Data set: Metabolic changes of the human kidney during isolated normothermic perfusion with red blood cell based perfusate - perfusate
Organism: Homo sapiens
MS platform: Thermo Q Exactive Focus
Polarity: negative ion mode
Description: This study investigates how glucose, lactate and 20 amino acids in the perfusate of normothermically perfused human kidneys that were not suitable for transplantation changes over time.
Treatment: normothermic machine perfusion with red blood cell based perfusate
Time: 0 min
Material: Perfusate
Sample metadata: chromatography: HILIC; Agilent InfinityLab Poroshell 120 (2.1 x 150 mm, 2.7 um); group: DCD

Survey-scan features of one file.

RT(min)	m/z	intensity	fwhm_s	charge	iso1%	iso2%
12.60	436.927	5.2e4	4	-	-	-
12.60	414.086	5.0e4	4	-	-	-
12.60	406.887	2.0e5	19	-	-	-
12.60	662.873	1.6e5	9	-	-	-
12.60	411.990	1.5e5	12	-	-	-
12.60	95.980	1.2e5	20	-	-	-
12.60	370.077	1.0e5	26	-	-	-
12.60	670.009	8.7e4	12	-	-	-
12.60	766.855	7.4e4	8	-	-	-
12.60	547.935	7.0e4	16	-	-	-
12.60	396.911	6.0e4	9	-	-	-
12.60	116.035	4.8e4	7	-	-	-
12.60	240.992	4.5e4	3	-	-	-
12.60	205.159	4.2e4	1	-	-	-
12.61	362.923	2.2e5	22	-	-	-
12.61	588.008	1.5e5	23	-	-	-
12.61	451.086	1.4e5	24	-	-	-
12.61	465.933	1.1e5	14	-	-	-
12.61	499.872	8.5e4	3	-	-	-
12.61	119.001	4.5e4	2	-	-	-
12.61	103.003	4.2e4	2	-	-	-
12.61	314.968	1.0e5	16	-	-	-
12.61	570.893	9.7e4	12	-	-	-
12.61	525.953	9.0e4	5	-	-	-
12.61	428.932	8.4e4	9	-	-	-
12.61	452.063	6.5e4	2	-	-	-
12.61	493.993	5.3e4	11	-	-	-
12.61	90.028	5.1e4	16	-	-	-
12.61	575.995	5.0e4	3	-	-	-
12.61	752.010	4.9e4	5	-	-	-
12.61	254.371	4.9e4	5	-	-	-
12.61	534.065	3.9e4	1	-	-	-
12.62	434.948	2.0e5	15	-	-	-
12.62	410.887	1.0e5	11	-	-	-
12.62	145.970	9.3e4	16	-	-	-
12.62	196.863	8.9e4	16	-	-	-
12.62	192.911	8.6e4	13	-	-	-
12.62	280.968	6.7e4	9	-	-	-
12.62	222.929	6.4e4	2	-	-	-
12.62	430.849	5.5e4	3	-	-	-
12.62	614.984	5.2e4	9	-	-	-
12.62	127.996	5.0e4	8	-	-	-
12.62	474.941	3.9e4	4	-	-	-
12.62	443.951	2.1e5	17	-	-	-
12.62	82.003	2.0e5	4	-	-	-
12.62	143.999	1.1e5	21	-	-	-
12.62	162.978	9.6e4	24	-	-	-
12.62	298.905	7.3e4	25	-	-	-
12.63	384.905	2.3e5	21	-	-	-
12.63	248.986	2.2e5	31	-	-	-
12.63	143.991	2.1e5	14	-	-	-
12.63	183.013	1.6e5	24	-	-	-
12.63	301.926	1.5e5	17	-	-	-
12.63	182.988	1.5e5	33	-	-	-
12.63	383.929	1.4e5	13	-	-	-
12.63	364.876	1.1e5	3	-	-	-
12.63	248.057	7.4e4	15	-	-	-
12.63	598.953	7.1e4	12	-	-	-
12.63	478.840	6.8e4	10	-	-	-
12.63	227.101	4.7e4	3	-	-	-
12.63	74.033	4.7e4	5	-	-	-
12.63	506.006	1.5e5	35	-	-	-
12.63	516.950	1.4e5	11	-	-	-
12.63	681.966	5.6e4	4	-	-	-
12.63	652.894	5.4e4	10	-	-	-
12.63	450.913	5.0e4	3	-	-	-
12.64	393.917	6.6e4	3	-	-	-
12.64	141.052	1.4e5	11	-	-	-
12.65	82.003	1.4e5	3	-	-	-
12.65	305.875	6.8e4	6	-	-	-
12.65	337.235	4.7e4	6	-	-	-
12.65	412.966	1.1e5	3	-	-	-
12.65	389.030	9.8e4	3	-	-	-
12.65	522.830	7.9e4	21	-	-	-
12.65	384.930	7.6e4	14	-	-	-
12.65	460.829	7.6e4	12	-	-	-
12.65	143.071	7.1e4	5	-	-	-
12.65	144.111	7.0e4	2	-	-	-
12.65	190.955	5.2e4	4	-	-	-
12.65	278.817	4.0e4	10	-	-	-
12.66	128.004	1.5e5	24	-	-	-
12.66	386.884	1.0e5	3	-	-	-
12.66	390.063	7.9e4	22	-	-	-
12.66	407.947	7.7e4	6	-	-	-
12.66	499.871	6.4e4	4	-	-	-
12.66	354.891	5.2e4	4	-	-	-
12.66	75.009	3.2e4	7	-	-	-
12.67	232.965	1.3e5	22	-	-	-
12.67	388.876	4.6e4	4	-	-	-
12.67	436.927	4.2e4	10	-	-	-
12.67	137.036	5.6e4	17	-	-	-
12.68	310.934	1.2e5	14	-	-	-
12.68	330.963	1.0e5	10	-	-	-
12.68	287.977	6.9e4	14	-	-	-
12.68	658.774	6.5e4	2	-	-	-
12.68	188.059	6.2e4	6	-	-	-
12.68	119.069	5.7e4	32	-	-	-
12.68	118.969	4.1e4	5	-	-	-
12.68	140.981	1.4e5	5	-	-	-
12.68	542.832	7.3e4	11	-	-	-
12.68	157.005	7.3e4	4	-	-	-
12.68	279.065	5.0e4	12	-	-	-
12.69	324.884	2.1e5	25	-	-	-
12.69	493.993	5.8e4	3	-	-	-
12.69	430.849	5.2e4	3	-	-	-
12.69	248.960	1.2e5	20	-	-	-
12.69	119.001	5.9e4	11	-	-	-
12.69	311.085	5.7e4	19	-	-	-
12.69	86.974	4.5e4	3	-	-	-
12.70	98.980	3.2e4	14	-	-	-
12.70	82.003	1.2e5	6	-	-	-
12.70	287.397	6.8e4	5	-	-	-
12.70	219.175	6.2e4	7	-	-	-
12.70	76.979	5.9e4	5	-	-	-
12.70	256.905	3.5e4	11	-	-	-
12.71	533.089	7.6e4	16	-	-	-
12.71	232.915	6.3e4	15	-	-	-
12.71	119.070	5.6e4	9	-	-	-
12.71	159.102	5.0e4	2	-	-	-
12.71	113.993	3.5e4	4	-	-	-
12.72	134.973	1.1e5	9	-	-	-
12.72	362.897	8.4e4	13	-	-	-
12.72	177.983	7.0e4	9	-	-	-
12.72	111.000	6.4e4	7	-	-	-
12.72	88.040	3.9e4	4	-	-	-
12.73	198.965	1.4e5	20	-	-	-
12.73	250.144	5.9e4	15	-	-	-
12.73	254.371	5.4e4	8	-	-	-
12.73	410.887	4.7e4	2	-	-	-
12.73	503.881	3.1e4	2	-	-	-
12.73	188.939	2.4e5	14	-	-	-
12.73	135.045	5.5e4	9	-	-	-
12.73	408.866	4.5e4	10	-	-	-
12.74	175.020	2.1e5	9	-	-	-
12.74	98.967	7.1e4	4	-	-	-
12.74	272.882	3.4e4	1	-	-	-
12.74	244.962	6.6e4	13	-	-	-
12.74	134.865	4.1e4	7	-	-	-
12.75	280.921	2.6e5	34	-	-	-
12.75	174.896	2.3e5	6	-	-	-
12.75	452.064	6.7e4	7	-	-	-
12.75	241.217	6.1e4	11	-	-	-
12.75	354.891	4.9e4	5	-	-	-
12.75	703.948	4.4e4	5	-	-	-
12.75	534.066	4.1e4	3	-	-	-
12.75	129.092	3.6e4	2	-	-	-
12.75	336.890	5.9e4	13	-	-	-
12.75	128.980	3.3e4	6	-	-	-
12.75	108.006	3.0e4	3	-	-	-
12.76	76.979	5.7e4	2	-	-	-
12.76	354.924	5.5e4	16	-	-	-
12.76	511.107	4.0e4	8	-	-	-
12.76	96.986	3.0e4	5	-	-	-
12.76	392.042	7.2e4	8	-	-	-
12.76	158.969	6.7e4	33	-	-	-
12.77	228.931	1.8e5	14	-	-	-
12.77	196.865	8.8e4	11	-	-	-
12.77	430.848	5.9e4	4	-	-	-
12.77	286.916	4.7e4	7	-	-	-
12.77	164.978	1.3e5	25	-	-	-
12.77	125.900	5.8e4	2	-	-	-
12.77	315.253	5.6e4	8	-	-	-
12.77	344.319	5.2e4	5	-	-	-
12.77	221.104	4.6e4	4	-	-	-
12.77	293.175	3.9e4	10	-	-	-
12.77	312.879	3.1e4	15	-	-	-
12.78	317.976	6.2e4	10	-	-	-
12.78	570.893	5.5e4	3	-	-	-
12.78	111.947	3.8e4	18	-	-	-
12.78	272.958	3.5e4	3	-	-	-
12.78	82.003	1.0e5	4	-	-	-
12.79	80.012	1.8e5	28	-	-	-
12.79	272.922	4.9e4	13	-	-	-
12.79	681.967	4.7e4	8	-	-	-
12.79	364.902	3.7e4	4	-	-	-
12.80	314.908	2.5e5	23	-	-	-
12.80	214.135	1.3e5	105	-	-	-
12.80	201.412	6.9e4	8	-	-	-
12.80	293.926	5.9e4	7	-	-	-
12.80	175.005	4.4e4	6	-	-	-
12.80	188.059	5.5e4	7	-	-	-
12.80	76.979	5.2e4	4	-	-	-
12.80	254.960	4.6e4	17	-	-	-
12.81	224.096	7.5e4	10	-	-	-
12.81	658.773	5.5e4	11	-	-	-
12.81	725.930	4.2e4	2	-	-	-
12.81	227.101	3.6e4	5	-	-	-
12.82	190.955	4.1e4	5	-	-	-
12.82	534.066	3.4e4	3	-	-	-
12.83	174.907	4.4e4	5	-	-	-
12.83	125.900	4.3e4	5	-	-	-
12.83	117.055	3.8e4	9	-	-	-
12.83	210.088	3.5e4	3	-	-	-
12.83	134.865	4.4e4	6	-	-	-
12.83	142.974	3.7e4	3	-	-	-
12.83	253.217	3.5e4	14	-	-	-
12.84	143.034	3.8e4	16	-	-	-
12.85	144.111	7.1e4	145	-	-	-
12.85	343.820	4.9e4	6	-	-	-
12.85	134.973	1.3e5	32	-	-	-
